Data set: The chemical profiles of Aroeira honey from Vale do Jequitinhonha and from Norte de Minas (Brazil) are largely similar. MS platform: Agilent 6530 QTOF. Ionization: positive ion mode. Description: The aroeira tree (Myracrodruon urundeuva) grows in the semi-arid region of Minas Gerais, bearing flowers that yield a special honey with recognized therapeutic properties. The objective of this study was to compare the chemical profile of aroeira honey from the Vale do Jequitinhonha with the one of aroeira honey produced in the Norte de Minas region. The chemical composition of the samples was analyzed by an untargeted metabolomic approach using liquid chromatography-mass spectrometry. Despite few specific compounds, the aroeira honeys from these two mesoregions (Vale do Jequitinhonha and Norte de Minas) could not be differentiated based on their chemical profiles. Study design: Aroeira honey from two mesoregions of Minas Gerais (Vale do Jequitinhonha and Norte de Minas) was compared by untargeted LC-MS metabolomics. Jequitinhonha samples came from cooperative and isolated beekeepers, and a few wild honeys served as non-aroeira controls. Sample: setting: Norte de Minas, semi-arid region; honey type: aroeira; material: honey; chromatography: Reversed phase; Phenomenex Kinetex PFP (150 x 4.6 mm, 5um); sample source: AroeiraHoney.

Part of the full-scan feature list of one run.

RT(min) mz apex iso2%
9.37 153.029 3.4e3 -
9.37 421.021 3.0e3 -
9.37 275.996 3.0e3 -
9.37 251.016 2.9e3 -
9.37 244.046 2.8e3 -
9.37 547.200 2.0e3 -
9.37 204.011 1.9e3 -
9.37 177.994 1.5e3 -
9.37 365.104 1.4e3 -
9.37 316.975 1.4e3 -
9.37 327.056 1.3e3 -
9.37 279.018 1.3e3 -
9.37 309.023 1.3e3 -
9.37 171.093 1.3e3 -
9.37 275.140 1.3e3 -
9.37 163.978 1.2e3 -
9.37 273.182 1.2e3 -
9.37 369.150 1.2e3 -
9.37 300.993 1.1e3 -
9.37 347.158 1.1e3 -
9.37 335.102 1.1e3 -
9.37 395.075 2.9e3 -
9.37 351.133 2.6e3 -
9.37 403.155 1.8e3 -
9.37 175.007 1.5e3 -
9.37 260.024 1.5e3 -
9.37 380.101 1.4e3 -
9.37 399.124 1.4e3 -
9.37 108.056 1.3e3 -
9.37 286.984 1.2e3 -
9.37 239.081 1.2e3 -
9.37 291.116 1.2e3 -
9.37 383.069 1.2e3 -
9.38 249.024 3.8e3 -
9.38 111.044 1.7e3 -
9.38 156.082 1.1e3 -
9.39 371.169 3.8e3 -
9.39 286.202 2.7e3 -
9.39 463.171 2.6e3 -
9.39 358.155 1.9e3 -
9.39 450.232 1.2e3 -
9.40 373.183 4.2e3 -
9.40 343.133 1.8e3 -
9.40 140.986 1.1e3 -
9.41 427.148 1.2e3 -
9.42 388.255 2.5e3 -
9.42 216.125 1.2e3 -
9.43 371.228 2.8e3 -
9.43 329.115 1.3e3 -
9.43 174.055 1.4e3 -
9.43 179.071 1.2e3 -
9.44 118.917 2.4e3 -
9.44 349.098 1.7e3 -
9.44 367.132 1.4e3 -
9.45 183.091 2.5e3 -
9.45 232.131 2.0e3 -
9.45 290.103 1.8e3 -
9.45 270.087 1.6e3 -
9.45 139.075 1.5e3 -
9.45 126.967 1.3e3 -
9.46 161.058 2.4e3 -
9.46 329.169 1.2e3 -
9.46 217.103 1.2e3 -
9.46 124.037 1.1e3 -
9.46 152.981 1.1e3 -
9.47 176.070 5.1e3 -
9.47 315.155 1.6e3 -
9.48 185.107 5.4e3 -
9.48 112.956 1.8e3 -
9.48 197.013 1.1e3 -
9.48 381.142 1.9e3 -
9.48 445.792 1.5e3 -
9.48 216.127 1.4e3 -
9.48 315.152 1.4e3 -
9.48 335.095 1.3e3 -
9.49 270.132 2.5e3 -
9.49 120.081 2.2e3 -
9.49 305.152 1.7e3 -
9.49 148.039 1.4e3 -
9.49 121.086 1.2e3 -
9.49 261.132 1.1e3 -
9.50 334.108 2.4e3 -
9.50 411.155 2.2e3 -
9.50 207.137 1.7e3 -
9.51 407.187 2.5e3 -
9.51 105.032 1.7e3 -
9.51 122.068 1.5e3 -
9.51 149.097 1.3e3 -
9.51 244.939 1.3e3 -
9.51 201.121 1.1e3 -
9.52 216.978 1.3e3 -
9.52 251.126 1.2e3 -
9.53 158.060 1.9e3 -
9.53 245.133 1.7e3 -
9.53 108.080 1.5e3 -
9.53 188.070 5.3e3 -
9.53 311.113 4.5e3 -
9.53 337.089 4.4e3 -
9.53 391.284 2.6e3 -
9.53 367.075 2.0e3 -
9.53 265.024 1.4e3 -
9.53 129.071 1.3e3 -
9.53 335.100 1.1e3 -
9.53 137.963 1.1e3 -
9.54 284.111 5.0e3 -
9.54 337.092 3.4e3 -
9.54 274.117 3.3e3 -
9.54 476.181 1.9e3 -
9.54 329.172 1.6e3 -
9.54 239.084 1.2e3 -
9.54 152.981 1.1e3 -
9.56 128.070 3.5e3 -
9.56 120.045 3.2e3 -
9.56 179.068 1.3e3 -
9.57 349.095 2.0e3 -
9.57 267.064 1.5e3 -
9.57 170.996 1.5e3 -
9.57 122.970 1.2e3 -
9.58 152.070 4.1e3 -
9.58 162.054 2.1e3 -
9.58 110.069 1.8e3 -
9.58 321.095 1.6e3 -
9.58 116.050 1.5e3 -
9.58 421.167 1.3e3 -
9.59 109.065 4.3e3 -
9.59 172.040 1.7e3 -
9.59 261.128 1.3e3 -
9.59 273.127 1.9e3 -
9.59 136.074 1.6e3 -
9.59 209.077 1.5e3 -
9.59 234.148 1.3e3 -
9.60 302.131 3.7e3 -
9.60 232.133 2.9e3 -
9.60 179.070 1.7e3 -
9.60 273.124 1.7e3 -
9.60 265.130 1.3e3 -
9.61 313.118 2.4e3 -
9.61 601.238 1.5e3 -
9.61 159.091 1.5e3 -
9.61 118.065 1.3e3 -
9.61 216.128 1.1e3 -
9.61 348.132 1.1e3 -
9.62 394.140 3.2e3 -
9.62 389.177 1.5e3 -
9.62 357.148 1.3e3 -
9.62 382.147 1.2e3 -
9.63 173.107 4.9e3 -
9.63 381.145 2.6e3 -
9.63 123.080 2.3e3 -
9.63 360.133 2.0e3 -
9.63 128.050 1.7e3 -
9.63 143.072 1.6e3 -
9.63 132.043 1.4e3 -
9.63 103.054 1.2e3 -
9.64 319.171 3.2e3 -
9.64 249.110 1.5e3 -
9.64 267.061 1.3e3 -
9.64 409.185 1.5e3 -
9.64 258.111 1.4e3 -
9.64 214.182 1.4e3 -
9.64 230.011 1.3e3 -
9.64 127.073 1.3e3 -
9.64 473.195 1.2e3 -
9.64 349.184 1.2e3 -
9.65 289.162 4.6e3 -
9.65 149.058 2.2e3 -
9.66 158.096 2.3e3 -
9.66 293.102 2.2e3 -
9.66 297.239 2.1e3 -
9.66 353.111 1.4e3 -
9.66 245.078 1.2e3 -
9.66 114.093 1.1e3 -
9.67 150.026 4.9e3 -
9.67 276.180 1.6e3 -
9.67 413.074 1.5e3 -
9.67 279.159 1.4e3 -
9.67 345.146 1.4e3 -
9.67 137.095 1.3e3 -
9.68 334.223 3.2e3 -
9.68 121.028 2.5e3 -
9.68 133.927 1.8e3 -
9.68 152.982 1.3e3 -
9.68 121.101 1.3e3 -
9.68 273.181 1.1e3 -
9.69 245.129 2.0e3 -
9.70 195.065 4.0e3 -
9.70 265.024 1.6e3 -
9.70 402.144 1.3e3 -
9.70 126.091 1.3e3 -
9.70 109.068 1.3e3 -
9.71 333.151 2.5e3 -
9.71 263.121 1.2e3 -
9.71 297.123 1.2e3 -
9.72 154.062 1.2e3 -
9.73 167.033 1.5e3 -
9.73 439.184 1.2e3 -
9.74 123.045 2.1e3 -
9.74 371.164 2.0e3 -
9.74 315.154 1.8e3 -
9.74 239.082 1.7e3 -
